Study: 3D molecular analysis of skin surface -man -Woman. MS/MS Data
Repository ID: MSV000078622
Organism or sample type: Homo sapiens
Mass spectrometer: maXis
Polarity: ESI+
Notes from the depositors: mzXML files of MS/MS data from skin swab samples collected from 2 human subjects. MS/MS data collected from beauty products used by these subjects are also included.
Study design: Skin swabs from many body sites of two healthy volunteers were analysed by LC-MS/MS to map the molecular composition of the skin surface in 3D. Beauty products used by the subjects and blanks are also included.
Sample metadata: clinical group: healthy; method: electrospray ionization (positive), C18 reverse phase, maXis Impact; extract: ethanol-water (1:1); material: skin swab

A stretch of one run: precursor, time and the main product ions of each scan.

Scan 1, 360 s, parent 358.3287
Mz <- c(122.057, 200.161, 252.934, 256.007, 261.050, 269.247, 270.249, 280.891, 294.022, 296.296, 297.295, 315.176, 338.342, 339.352, 348.228, 349.273, 356.366, 358.333)
height <- c(5, 5, 5, 5, 5, 41, 19, 5, 5, 15, 6, 5, 5, 5, 4, 6, 6, 100)

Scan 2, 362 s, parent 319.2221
Mz <- c(118.919, 130.026, 131.006, 163.987, 193.153, 217.169, 235.112, 251.115, 253.045, 256.236, 261.059, 294.835, 299.273, 301.219, 302.224, 316.989, 317.216, 317.277)
height <- c(51, 57, 67, 100, 70, 76, 76, 48, 46, 51, 48, 48, 49, 80, 59, 80, 51, 100)

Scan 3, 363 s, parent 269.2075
Mz <- c(98.983, 111.081, 125.139, 154.071, 178.090, 181.109, 182.219, 204.031, 224.139, 225.829, 235.199, 237.143, 252.201, 253.219, 254.218, 257.072, 267.227, 269.208)
height <- c(85, 58, 53, 56, 49, 59, 56, 70, 69, 66, 64, 52, 62, 67, 45, 63, 53, 100)

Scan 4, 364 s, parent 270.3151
Mz <- c(117.068, 135.001, 137.097, 141.073, 147.075, 148.173, 181.106, 193.196, 199.078, 239.176, 240.242, 241.023, 251.200, 253.096, 253.219, 257.142, 265.182, 270.315)
height <- c(13, 14, 9, 12, 9, 12, 10, 8, 11, 9, 8, 8, 12, 9, 8, 12, 8, 100)

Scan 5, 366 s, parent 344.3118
Mz <- c(105.031, 106.037, 118.873, 119.086, 161.138, 163.071, 200.023, 247.961, 273.257, 283.262, 287.102, 294.688, 297.294, 311.327, 314.986, 342.246, 342.361, 344.314)
height <- c(4, 5, 4, 5, 4, 5, 5, 4, 4, 13, 4, 4, 8, 6, 4, 5, 4, 100)

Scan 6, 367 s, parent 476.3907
Mz <- c(124.086, 133.085, 146.099, 161.130, 190.120, 199.126, 222.979, 283.271, 296.302, 330.205, 369.135, 371.261, 374.154, 393.155, 411.176, 427.208, 473.183, 476.397)
height <- c(24, 38, 22, 24, 26, 22, 23, 29, 21, 22, 29, 30, 22, 34, 37, 21, 25, 100)

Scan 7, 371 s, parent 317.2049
Mz <- c(109.102, 110.077, 135.119, 139.015, 146.865, 199.070, 204.776, 239.229, 271.139, 273.039, 294.152, 294.838, 306.139, 307.048, 315.135, 315.190, 315.228, 317.209)
height <- c(6, 11, 8, 10, 6, 7, 6, 7, 9, 11, 8, 6, 8, 6, 7, 5, 38, 100)

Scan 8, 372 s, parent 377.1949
Mz <- c(119.084, 135.114, 183.115, 207.147, 221.084, 240.257, 254.980, 279.968, 297.238, 297.280, 298.250, 315.234, 335.145, 339.292, 357.307, 368.208, 375.263, 375.343)
height <- c(27, 16, 22, 26, 19, 18, 20, 19, 100, 25, 33, 18, 22, 20, 24, 25, 26, 60)

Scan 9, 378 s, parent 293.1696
Mz <- c(110.004, 118.838, 119.031, 151.108, 153.131, 160.132, 211.132, 259.214, 260.118, 264.094, 266.184, 275.207, 277.217, 278.216, 281.111, 291.197, 291.227, 293.172)
height <- c(12, 15, 13, 14, 21, 100, 17, 16, 19, 13, 14, 14, 23, 15, 15, 14, 14, 35)

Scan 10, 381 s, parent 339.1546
Mz <- c(95.966, 110.972, 142.937, 195.142, 229.993, 237.219, 255.250, 302.248, 303.190, 303.301, 316.667, 324.318, 327.034, 336.341, 337.100, 337.150, 337.239, 339.158)
height <- c(8, 8, 26, 7, 12, 6, 8, 6, 6, 9, 9, 8, 11, 7, 6, 11, 6, 100)

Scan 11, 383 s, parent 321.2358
Mz <- c(97.102, 109.100, 133.105, 176.067, 199.143, 211.098, 217.128, 233.124, 234.082, 239.006, 239.148, 261.178, 263.244, 310.159, 317.889, 319.139, 319.226, 321.239)
height <- c(35, 36, 36, 40, 31, 30, 44, 36, 37, 30, 43, 36, 36, 42, 41, 27, 75, 100)

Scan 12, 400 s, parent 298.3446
Mz <- c(135.124, 136.941, 141.127, 154.840, 163.150, 164.153, 175.147, 219.203, 248.981, 253.245, 257.247, 263.228, 264.233, 272.743, 282.277, 283.978, 296.330, 298.347)
height <- c(11, 8, 6, 6, 7, 6, 5, 7, 6, 7, 31, 6, 7, 6, 6, 5, 6, 100)

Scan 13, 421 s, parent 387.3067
Mz <- c(95.083, 127.153, 131.070, 149.036, 165.162, 168.103, 217.158, 224.131, 235.054, 239.237, 240.237, 271.185, 283.261, 313.269, 343.215, 385.176, 385.296, 387.309)
height <- c(16, 12, 26, 12, 12, 15, 12, 15, 12, 39, 26, 12, 13, 24, 14, 12, 56, 100)

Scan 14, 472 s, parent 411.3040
Mz <- c(205.121, 215.151, 221.908, 233.133, 268.847, 279.220, 290.027, 311.304, 313.199, 319.101, 327.923, 375.140, 393.412, 394.071, 394.190, 394.401, 409.288, 411.308)
height <- c(6, 7, 4, 5, 6, 6, 6, 7, 8, 4, 7, 7, 6, 7, 4, 8, 7, 100)

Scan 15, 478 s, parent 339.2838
Mz <- c(104.091, 141.165, 184.981, 233.231, 239.235, 246.226, 249.248, 256.766, 263.839, 264.803, 297.174, 303.301, 304.307, 319.083, 327.819, 337.192, 337.316, 339.287)
height <- c(4, 3, 3, 4, 3, 4, 3, 3, 3, 5, 3, 3, 3, 3, 3, 3, 4, 100)

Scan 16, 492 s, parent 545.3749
Mz <- c(111.069, 133.087, 175.102, 189.022, 192.126, 242.174, 270.978, 298.334, 314.178, 336.352, 380.284, 475.320, 501.340, 543.295, 543.404, 543.524, 543.652, 545.381)
height <- c(7, 7, 9, 6, 6, 11, 6, 6, 8, 9, 6, 6, 7, 7, 10, 7, 6, 100)

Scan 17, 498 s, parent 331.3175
Mz <- c(95.091, 97.102, 113.131, 121.009, 125.130, 127.150, 141.164, 142.166, 155.179, 197.222, 240.263, 247.883, 255.267, 256.275, 289.158, 297.197, 299.187, 319.072)
height <- c(24, 22, 19, 27, 26, 100, 69, 22, 45, 21, 19, 20, 22, 22, 20, 36, 23, 27)

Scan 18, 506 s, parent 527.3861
Mz <- c(133.084, 140.891, 285.283, 307.146, 329.248, 334.224, 351.822, 385.772, 453.684, 463.404, 523.998, 524.327, 524.572, 524.672, 524.865, 525.284, 525.407, 527.392)
height <- c(2, 2, 2, 2, 3, 3, 2, 2, 2, 2, 2, 2, 2, 2, 4, 4, 3, 100)

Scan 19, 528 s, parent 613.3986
Mz <- c(109.129, 112.046, 171.101, 253.180, 327.045, 353.998, 373.443, 388.905, 411.378, 431.807, 469.348, 576.407, 580.378, 580.869, 588.322, 610.312, 610.525, 613.406)
height <- c(4, 4, 4, 6, 4, 5, 4, 5, 5, 5, 4, 6, 4, 5, 4, 4, 7, 100)

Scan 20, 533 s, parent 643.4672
Mz <- c(198.228, 208.139, 286.213, 287.146, 307.952, 372.052, 412.246, 425.355, 430.320, 577.201, 603.361, 604.356, 640.413, 640.488, 641.294, 641.464, 641.577, 643.473)
height <- c(22, 19, 17, 19, 15, 19, 20, 17, 17, 16, 30, 20, 28, 18, 16, 32, 18, 100)

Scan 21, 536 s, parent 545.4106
Mz <- c(127.037, 135.003, 270.974, 271.981, 307.747, 330.260, 339.223, 347.183, 349.341, 413.108, 477.280, 520.115, 542.318, 542.362, 542.409, 543.310, 543.416, 545.417)
height <- c(6, 10, 14, 7, 5, 5, 6, 9, 5, 5, 6, 5, 6, 5, 7, 6, 5, 100)

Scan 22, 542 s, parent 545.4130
Mz <- c(101.092, 135.003, 203.977, 226.946, 270.981, 294.149, 398.270, 410.334, 457.226, 457.669, 457.950, 498.314, 503.244, 542.338, 542.614, 542.848, 543.405, 545.417)
height <- c(7, 6, 7, 5, 11, 7, 5, 6, 6, 5, 7, 5, 6, 11, 6, 6, 28, 100)

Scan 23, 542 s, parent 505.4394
Mz <- c(113.136, 117.091, 127.150, 135.004, 141.172, 142.167, 153.001, 197.222, 235.180, 255.266, 265.964, 313.306, 325.898, 439.150, 441.300, 502.382, 503.402, 503.797)
height <- c(38, 78, 36, 36, 37, 35, 39, 41, 35, 100, 45, 65, 35, 45, 37, 35, 50, 43)

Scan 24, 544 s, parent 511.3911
Mz <- c(122.100, 175.152, 201.046, 226.943, 236.234, 250.254, 288.933, 306.892, 327.333, 371.714, 427.238, 441.298, 442.298, 495.674, 508.283, 508.808, 509.374, 511.397)
height <- c(5, 6, 5, 5, 5, 7, 6, 7, 5, 5, 7, 7, 5, 6, 5, 6, 5, 100)

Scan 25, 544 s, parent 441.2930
Mz <- c(107.083, 139.139, 211.110, 243.905, 301.211, 303.145, 313.192, 315.139, 341.246, 366.122, 371.154, 384.823, 393.337, 424.445, 439.182, 439.243, 439.350, 441.298)
height <- c(11, 12, 9, 12, 10, 14, 9, 11, 12, 10, 9, 9, 8, 11, 9, 13, 22, 100)

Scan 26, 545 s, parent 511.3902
Mz <- c(106.951, 135.001, 141.104, 226.014, 226.952, 234.177, 255.180, 256.275, 374.150, 425.187, 443.305, 476.449, 494.478, 508.242, 508.335, 508.552, 509.068, 511.396)
height <- c(10, 21, 9, 11, 17, 9, 13, 9, 11, 10, 9, 10, 12, 11, 15, 12, 11, 100)

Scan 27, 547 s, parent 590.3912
Mz <- c(120.124, 177.085, 220.942, 235.131, 245.112, 263.121, 289.129, 305.179, 385.193, 389.164, 421.371, 435.242, 486.360, 528.416, 543.383, 570.864, 587.423, 588.425)
height <- c(84, 66, 73, 73, 77, 89, 66, 77, 71, 68, 68, 77, 66, 74, 100, 66, 92, 68)

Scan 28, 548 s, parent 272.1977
Mz <- c(133.016, 135.004, 144.052, 145.072, 174.092, 202.991, 203.029, 204.950, 206.952, 213.069, 270.127, 272.200)
height <- c(9, 20, 13, 10, 4, 27, 9, 10, 6, 4, 10, 100)

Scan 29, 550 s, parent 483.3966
Mz <- c(129.994, 234.936, 236.237, 242.924, 260.311, 268.742, 303.988, 315.146, 322.923, 405.819, 423.335, 434.425, 441.290, 445.810, 481.261, 481.318, 481.386, 483.400)
height <- c(5, 6, 5, 5, 6, 5, 5, 6, 5, 6, 7, 5, 9, 6, 17, 5, 7, 100)

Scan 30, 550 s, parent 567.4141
Mz <- c(129.095, 134.080, 225.886, 226.949, 281.306, 283.191, 305.214, 313.206, 362.930, 420.886, 522.495, 525.301, 532.859, 547.483, 558.400, 563.259, 564.440, 567.415)
height <- c(22, 18, 21, 27, 16, 16, 15, 15, 17, 20, 16, 16, 18, 18, 16, 15, 15, 100)

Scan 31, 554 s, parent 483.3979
Mz <- c(159.118, 285.799, 287.919, 299.046, 315.012, 350.342, 393.293, 413.275, 462.137, 464.884, 477.084, 480.328, 480.844, 481.209, 481.265, 481.322, 481.332, 483.402)
height <- c(9, 9, 9, 9, 8, 10, 8, 8, 8, 8, 11, 8, 9, 9, 33, 19, 11, 100)

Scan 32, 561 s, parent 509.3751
Mz <- c(114.052, 117.090, 173.086, 236.240, 252.811, 270.965, 309.281, 371.166, 427.353, 438.207, 465.321, 480.336, 491.470, 504.266, 506.328, 507.320, 507.789, 509.376)
height <- c(9, 10, 12, 15, 10, 14, 15, 12, 11, 9, 10, 13, 11, 11, 9, 25, 13, 100)

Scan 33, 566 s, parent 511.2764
Mz <- c(97.134, 142.940, 144.937, 296.327, 306.763, 456.308, 469.331, 469.369, 470.323, 471.333, 487.995, 508.330, 508.393, 508.552, 509.369, 509.411, 509.558, 511.279)
height <- c(10, 100, 12, 8, 9, 8, 8, 10, 9, 8, 8, 16, 10, 9, 12, 27, 10, 34)

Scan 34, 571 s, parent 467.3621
Mz <- c(184.892, 206.892, 225.740, 226.963, 246.836, 297.226, 309.065, 325.992, 397.104, 397.203, 399.996, 402.815, 462.190, 463.812, 464.531, 465.184, 465.284, 465.375)
height <- c(69, 59, 45, 85, 48, 50, 74, 38, 59, 48, 52, 66, 66, 38, 60, 72, 100, 71)

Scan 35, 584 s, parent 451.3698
Mz <- c(187.033, 226.254, 244.919, 270.308, 270.969, 276.825, 304.884, 315.730, 358.016, 367.937, 377.241, 383.308, 385.093, 448.330, 448.368, 448.866, 449.207, 451.375)
height <- c(8, 8, 8, 8, 8, 13, 7, 9, 7, 10, 10, 8, 8, 8, 8, 8, 9, 100)

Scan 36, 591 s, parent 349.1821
Mz <- c(142.127, 160.023, 160.137, 163.005, 218.171, 307.268, 347.116, 347.161, 347.249, 349.183)
height <- c(17, 17, 12, 26, 16, 13, 12, 16, 17, 100)

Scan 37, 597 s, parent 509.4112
Mz <- c(156.066, 174.027, 179.003, 239.956, 270.324, 270.996, 278.739, 312.031, 312.995, 392.872, 456.003, 467.368, 495.378, 498.492, 507.333, 507.366, 507.799, 509.415)
height <- c(3, 3, 4, 3, 3, 3, 4, 4, 5, 3, 3, 5, 3, 4, 14, 3, 7, 100)

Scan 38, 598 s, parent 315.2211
Mz <- c(97.928, 101.078, 136.949, 156.116, 249.051, 255.251, 278.237, 293.287, 299.946, 309.719, 313.217, 313.367)
height <- c(54, 51, 51, 100, 30, 75, 21, 84, 85, 13, 56, 69)

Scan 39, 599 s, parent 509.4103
Mz <- c(232.973, 285.998, 309.996, 315.002, 400.004, 429.227, 434.363, 439.142, 455.374, 471.312, 471.351, 481.393, 500.965, 506.687, 507.207, 507.243, 507.325, 507.404)
height <- c(27, 20, 29, 36, 22, 22, 26, 20, 38, 22, 19, 37, 32, 28, 28, 28, 100, 63)

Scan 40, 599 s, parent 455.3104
Mz <- c(171.005, 203.140, 215.253, 226.952, 242.283, 287.066, 313.199, 319.084, 321.998, 324.328, 383.466, 394.206, 424.228, 452.516, 453.190, 453.395, 453.518, 455.313)
height <- c(16, 14, 13, 15, 17, 13, 14, 16, 12, 13, 13, 13, 17, 100, 16, 13, 38, 93)

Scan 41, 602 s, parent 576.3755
Mz <- c(127.072, 226.949, 378.900, 388.152, 425.323, 436.992, 526.341, 541.353, 554.307, 564.634, 572.673, 573.363, 573.429, 573.592, 573.673, 574.021, 574.419, 576.383)
height <- c(14, 19, 16, 15, 17, 15, 15, 18, 21, 22, 23, 20, 16, 25, 20, 15, 15, 100)

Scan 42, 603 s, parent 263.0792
Mz <- c(124.924, 161.097, 180.085, 206.083, 207.086, 218.073, 224.211, 227.060, 261.085, 261.126, 263.080)
height <- c(22, 29, 28, 32, 32, 32, 18, 24, 5, 49, 100)

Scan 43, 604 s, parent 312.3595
Mz <- c(106.951, 155.914, 158.965, 199.964, 219.192, 243.051, 245.103, 265.192, 312.360)
height <- c(24, 8, 28, 14, 18, 25, 19, 21, 100)

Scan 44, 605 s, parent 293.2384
Mz <- c(96.930, 116.117, 158.970, 160.051, 160.134, 161.060, 161.137, 162.140, 164.064, 195.868, 226.954, 236.151, 273.221, 276.245, 293.242)
height <- c(9, 2, 7, 4, 100, 9, 16, 8, 7, 8, 7, 7, 7, 6, 58)

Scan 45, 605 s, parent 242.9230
Mz <- c(91.052, 107.965, 142.065, 156.071, 158.053, 173.070)
height <- c(12, 100, 66, 49, 71, 49)

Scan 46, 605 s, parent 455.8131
Mz <- c(236.978, 255.282, 287.046, 312.179, 316.844, 337.265, 352.386, 371.170, 387.255, 393.329, 401.238, 414.278, 435.467, 453.202, 453.392, 453.511, 454.168, 454.304)
height <- c(73, 52, 51, 81, 52, 54, 78, 60, 64, 57, 61, 49, 75, 100, 58, 94, 48, 73)

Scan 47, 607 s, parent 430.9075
Mz <- c(139.974, 158.964, 209.183, 226.952, 227.834, 227.958, 267.058, 268.827, 291.207, 311.299, 362.931, 371.197, 397.746, 428.374, 429.165, 429.331, 429.359, 430.910)
height <- c(16, 18, 8, 100, 9, 31, 17, 13, 18, 25, 15, 21, 19, 14, 11, 15, 10, 11)

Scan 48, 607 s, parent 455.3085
Mz <- c(92.094, 109.098, 228.273, 279.240, 311.174, 313.217, 317.968, 320.867, 328.190, 362.912, 419.230, 425.282, 450.532, 451.246, 452.516, 453.222, 453.522, 455.315)
height <- c(18, 13, 13, 14, 13, 18, 16, 21, 22, 14, 15, 14, 14, 14, 24, 13, 17, 100)

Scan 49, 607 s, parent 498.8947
Mz <- c(224.906, 226.954, 226.988, 227.961, 250.075, 284.794, 293.985, 294.931, 324.760, 362.929, 377.418, 388.843, 458.964, 478.998, 496.314, 496.512, 497.328, 498.891)
height <- c(21, 100, 23, 23, 18, 16, 20, 16, 21, 14, 14, 20, 20, 25, 20, 21, 22, 25)

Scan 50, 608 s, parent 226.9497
Mz <- c(90.976, 115.008, 116.947, 132.967, 141.001, 143.065, 143.965, 158.965, 177.954, 182.076, 183.096, 184.980, 185.112, 198.107, 200.146, 210.816, 213.117, 225.111)
height <- c(59, 46, 54, 42, 53, 47, 48, 63, 62, 43, 53, 57, 51, 52, 46, 42, 51, 100)
